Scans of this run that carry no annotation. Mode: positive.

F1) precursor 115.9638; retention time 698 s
M/Z:
74.9368 92.9470 95.9510 115.9636
Int.:
395 206 170 999

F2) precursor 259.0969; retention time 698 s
M/Z:
128.0626 149.0549 165.0792 174.0327 181.0610 188.8832 189.0599 202.0237 205.0503 206.0381 213.0596 216.0774 217.0504 219.8779 220.0719 227.0491 229.0112 231.0568 235.8935 243.0318 253.9036 259.0988
Int.:
84 170 64 74 132 71 157 84 112 67 84 80 119 119 80 119 71 84 157 103 119 999

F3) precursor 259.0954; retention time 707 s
M/Z:
117.9584 143.0855 177.0562 189.0565 190.0271 190.1740 190.8960 192.8716 201.9956 205.0206 205.0490 215.0813 218.0864 229.0491 229.9027 233.9057 234.8962 234.9517 235.8922 243.0650 244.0715 253.8901
Int.:
366 227 188 376 178 267 218 267 218 406 771 208 188 475 198 287 465 218 554 999 168 168

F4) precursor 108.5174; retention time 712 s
M/Z:
97.0103 98.0136 100.0124
Int.:
252 999 211

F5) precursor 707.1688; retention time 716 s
M/Z:
87.0460 117.0922 192.0323 243.0719 258.0465 297.0856 299.0644 357.0686 371.1137 372.1008 429.0926 430.1031 432.1005 448.1075 641.9040 662.7029 682.7998 703.4177 704.2377 705.2255 705.4247 707.1677
Int.:
64 49 33 37 39 33 71 76 46 47 44 40 46 35 35 32 33 33 36 44 39 999

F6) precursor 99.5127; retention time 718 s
M/Z:
74.9350 88.0047 88.0278 97.0098
Int.:
153 503 185 999

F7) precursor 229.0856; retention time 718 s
M/Z:
80.9478 118.9712 120.9571 130.0756 136.0502 163.9583 173.0529 175.0380 176.0395 187.0341 187.0741 201.0428 204.9933 211.8095 213.0504 214.0522 215.0648 229.0826
Int.:
62 37 45 37 47 41 49 258 60 103 34 32 75 28 69 43 69 999

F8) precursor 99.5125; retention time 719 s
M/Z:
88.0050 96.9494 96.9787 97.0121
Int.:
422 154 162 999

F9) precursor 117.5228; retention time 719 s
M/Z:
94.9216 115.9614
Int.:
999 940

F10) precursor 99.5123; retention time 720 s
M/Z:
88.0041 97.0104 99.5120
Int.:
839 999 903

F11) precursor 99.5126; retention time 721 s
M/Z:
92.9465 97.0090 98.0039 99.5122
Int.:
92 999 196 687

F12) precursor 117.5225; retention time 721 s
M/Z:
74.9378 76.9342 94.9422 95.9507
Int.:
400 683 999 350

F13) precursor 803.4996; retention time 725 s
M/Z:
123.1153 217.0341 261.2230 335.1469 335.2533 336.2620 497.3110 498.3142 520.2981 521.3002 571.2602 572.2458 799.5236 800.5269 801.5347 803.4940
Int.:
40 38 61 36 100 42 215 31 97 103 31 36 999 508 89 200

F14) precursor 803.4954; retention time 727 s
M/Z:
147.1280 183.0286 184.0758 214.9999 243.0865 332.1591 497.3071 505.3235 520.3094 799.5247 800.5303 801.5364 803.5041
Int.:
30 31 30 48 36 35 61 34 53 999 460 104 86

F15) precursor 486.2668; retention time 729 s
M/Z:
91.0406 127.0412 142.9780 145.0474 188.9686 189.0051 198.9969 279.0905 310.0970 311.1025 313.2708 325.1036 335.1486 335.2505 337.1453 339.1487 344.1272 356.6589 358.1446 359.1392 409.1813 486.2647
Int.:
545 158 144 162 415 193 236 197 742 243 183 144 461 204 232 158 190 190 999 352 215 500

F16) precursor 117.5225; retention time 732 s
M/Z:
92.9482 93.9570 94.9449 115.9650
Int.:
999 288 590 257

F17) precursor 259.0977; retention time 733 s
M/Z:
90.9738 102.0872 122.0700 133.9733 136.1118 172.0777 173.0586 174.0145 184.8860 189.0596 193.8759 203.0736 203.1107 205.0502 212.8773 228.8835 229.0471 230.0550 233.9036 243.0660 244.0686 259.0979
Int.:
78 50 71 65 47 52 78 71 78 52 63 107 71 55 47 52 125 86 50 86 73 999

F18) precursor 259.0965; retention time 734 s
M/Z:
90.9774 118.9585 146.0988 189.0555 202.0726 205.0487 211.8782 214.9856 217.0514 218.1367 226.0613 227.0722 227.9507 230.0249 230.1861 231.0049 231.8095 235.8979 244.0681 244.1041 251.9105 259.0988
Int.:
150 65 110 96 121 166 48 87 99 71 79 107 56 54 59 56 54 51 113 56 172 999

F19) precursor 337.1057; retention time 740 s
M/Z:
131.0006 135.0010 163.9035 193.0428 200.9546 242.8405 268.1006 288.8480 295.0982 321.3301 335.2182 337.1038
Int.:
87 75 71 52 111 63 75 71 83 83 87 999

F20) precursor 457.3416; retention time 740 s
M/Z:
82.9390 99.1124 118.9681 120.9672 137.1281 158.9656 171.0428 184.8896 211.9184 225.0282 233.0903 261.9050 268.8221 299.9826 345.2236 358.2391 363.2266 398.8013 416.8685 426.8245 430.8517 457.3443
Int.:
83 76 44 314 90 53 81 48 44 76 106 92 46 53 120 48 58 53 58 46 46 999

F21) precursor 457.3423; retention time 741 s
M/Z:
98.9815 106.9661 145.0179 171.9330 184.8920 218.9135 230.9809 233.0936 242.8563 311.8194 345.2226 346.2109 346.7902 354.7938 367.1461 386.8390 414.8038 418.9837 437.1735 455.0924 455.2429 457.3453
Int.:
96 59 59 55 123 52 50 180 96 55 118 48 52 50 68 80 59 50 52 52 55 999

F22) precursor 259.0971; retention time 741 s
M/Z:
90.9766 117.9601 161.0551 189.0565 190.0535 191.0610 192.8767 201.0430 203.1410 205.0370 206.0554 217.0439 227.0629 229.0509 229.1285 230.0541 230.8907 233.8943 241.1472 251.9071 256.8892 259.0989
Int.:
79 42 46 139 38 44 87 64 64 54 58 66 46 75 42 64 50 50 54 42 48 999

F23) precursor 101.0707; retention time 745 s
M/Z:
98.0069 101.0707
Int.:
131 999

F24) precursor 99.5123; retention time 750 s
M/Z:
82.0661 87.9804 88.0023 92.9476 97.0094 98.0055
Int.:
68 65 130 65 999 62

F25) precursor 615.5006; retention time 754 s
M/Z:
81.0620 82.9419 121.0981 135.1180 163.0720 175.1440 262.2246 267.1671 290.8047 335.2527 337.2732 344.8282 347.8233 371.1685 390.3423 429.6732 516.4282 597.4938 598.4881 611.8904 613.3351 615.5070
Int.:
97 97 151 157 85 87 97 91 78 172 263 109 94 81 85 106 100 223 142 208 85 999

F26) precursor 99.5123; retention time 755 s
M/Z:
78.9986 88.0045 97.0118 98.0071
Int.:
168 394 999 158

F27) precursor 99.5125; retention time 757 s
M/Z:
88.0014 89.0040 97.0093 98.0075
Int.:
272 196 999 189

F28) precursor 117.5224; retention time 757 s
M/Z:
75.0586 76.9322 104.9412
Int.:
472 999 324

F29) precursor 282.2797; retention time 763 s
M/Z:
83.0874 119.0899 146.9684 151.1396 160.0862 166.0523 168.9960 184.1707 185.8749 192.0741 228.8991 233.8973 240.2645 241.2750 241.8826 243.8692 249.1194 251.9107 258.8972 261.8921 264.1486 279.9135
Int.:
454 163 245 163 236 200 173 291 200 209 200 345 999 200 236 509 200 372 218 173 191 581

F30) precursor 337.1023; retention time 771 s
M/Z:
164.1606 171.9628 184.8881 190.9009 312.1298 330.8109 335.2111 335.2521 337.1040
Int.:
156 57 111 84 46 53 145 65 999

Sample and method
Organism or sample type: Citrus sinensis
Acquired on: maXis 4G
Preparation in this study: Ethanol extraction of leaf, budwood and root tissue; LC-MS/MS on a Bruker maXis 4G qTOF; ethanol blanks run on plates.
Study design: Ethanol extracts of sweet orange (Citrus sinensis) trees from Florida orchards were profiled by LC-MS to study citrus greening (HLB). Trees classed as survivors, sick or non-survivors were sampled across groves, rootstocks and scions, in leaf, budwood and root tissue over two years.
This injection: extract: ethanol
Title: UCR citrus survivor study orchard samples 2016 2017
